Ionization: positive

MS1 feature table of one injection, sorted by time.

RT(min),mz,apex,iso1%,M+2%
14.09,185.993,1.1e1,-,-
14.09,542.205,9.1e0,-,-
14.09,149.019,8.1e0,-,-
14.10,541.194,2.0e1,-,-
14.10,142.994,2.0e1,-,-
14.10,335.144,1.5e1,-,-
14.10,270.595,7.1e0,-,-
14.10,124.962,5.1e0,-,-
14.10,537.195,1.2e1,-,-
14.10,103.954,4.1e0,-,-
14.11,223.990,2.3e1,-,-
14.11,137.964,9.1e0,-,-
14.11,543.179,7.1e0,-,-
14.12,536.185,1.0e1,-,-
14.13,101.070,2.5e1,-,-
14.13,272.878,6.1e0,-,-
14.14,270.101,4.1e1,-,-
14.14,115.964,2.4e1,-,-
14.14,663.465,6.1e0,-,-
14.14,111.980,5.1e0,-,-
14.16,183.965,8.1e0,-,-
14.16,663.465,6.1e0,-,-
14.16,485.273,4.1e0,-,-
14.16,145.956,2.2e1,-,-
14.16,751.507,1.2e1,33,-
14.16,160.983,7.0e0,-,-
14.16,588.537,4.1e0,-,-
14.17,271.094,2.6e1,-,-
14.17,423.389,5.1e0,-,-
14.17,318.581,3.0e0,-,-
14.18,165.994,1.8e1,-,-
14.18,102.127,1.0e1,-,-
14.18,352.328,8.1e0,-,-
14.19,279.236,3.1e1,-,-
14.19,101.074,2.5e1,-,-
14.19,531.391,1.8e1,-,-
14.19,117.956,9.1e0,-,-
14.19,157.005,6.1e0,-,-
14.19,247.881,5.1e0,-,-
14.20,290.613,2.0e1,-,-
14.20,154.971,1.9e1,-,-
14.20,506.252,1.5e1,-,-
14.20,144.986,1.3e1,-,-
14.20,708.490,6.1e0,-,-
14.21,158.964,2.2e1,-,-
14.21,552.552,7.1e0,-,-
14.21,270.097,3.9e1,-,-
14.21,449.268,1.7e1,-,-
14.22,483.267,2.6e1,-,-
14.22,100.011,2.0e1,-,-
14.22,536.182,8.1e0,-,-
14.22,125.975,7.1e0,-,-
14.22,377.311,7.1e0,-,-
14.23,284.914,2.1e1,-,-
14.23,100.955,5.1e0,-,-
14.24,182.964,3.9e1,-,-
14.25,537.207,7.1e0,-,-
14.26,526.433,1.6e1,-,-
14.26,114.016,9.8e0,-,-
14.26,207.010,4.1e0,-,-
14.27,101.070,1.9e1,-,-
14.27,608.604,1.0e1,-,-
14.27,582.220,4.1e0,-,-
14.27,385.194,3.0e0,-,-
14.27,541.198,3.6e1,-,-
14.27,540.200,1.8e1,-,-
14.27,291.620,1.2e1,-,-
14.27,715.183,8.1e0,-,-
14.29,113.016,3.8e1,-,-
14.29,101.964,1.0e1,-,-
14.29,292.604,7.1e0,-,-
14.30,101.507,1.3e1,-,-
14.30,113.515,5.1e0,-,-
14.31,101.011,1.5e1,-,-
14.31,286.909,1.3e1,-,-
14.31,137.965,1.1e1,-,-
14.31,149.024,9.1e0,-,-
14.31,153.971,6.1e0,-,-
14.31,254.874,5.1e0,-,-
14.32,291.607,1.3e1,-,-
14.33,138.976,1.0e1,-,-
14.33,312.263,9.1e0,-,-
14.34,142.990,1.9e1,-,-
14.34,271.094,1.8e1,-,-
14.34,570.461,1.2e1,-,-
14.34,580.584,6.1e0,-,-
14.34,619.445,5.6e0,-,-
14.34,617.403,5.1e0,-,-
14.35,422.379,1.6e1,-,-
14.35,156.987,9.1e0,-,-
14.35,702.538,8.1e0,-,-
14.35,438.372,7.1e0,-,-
14.36,448.260,3.4e1,-,-
14.36,453.788,9.1e0,-,-
14.36,391.281,8.1e0,-,-
14.37,140.999,3.9e1,-,-
14.37,165.989,1.9e1,-,-
14.38,270.595,1.2e1,-,-
14.38,130.966,5.1e0,-,-
14.38,449.262,2.3e1,-,-
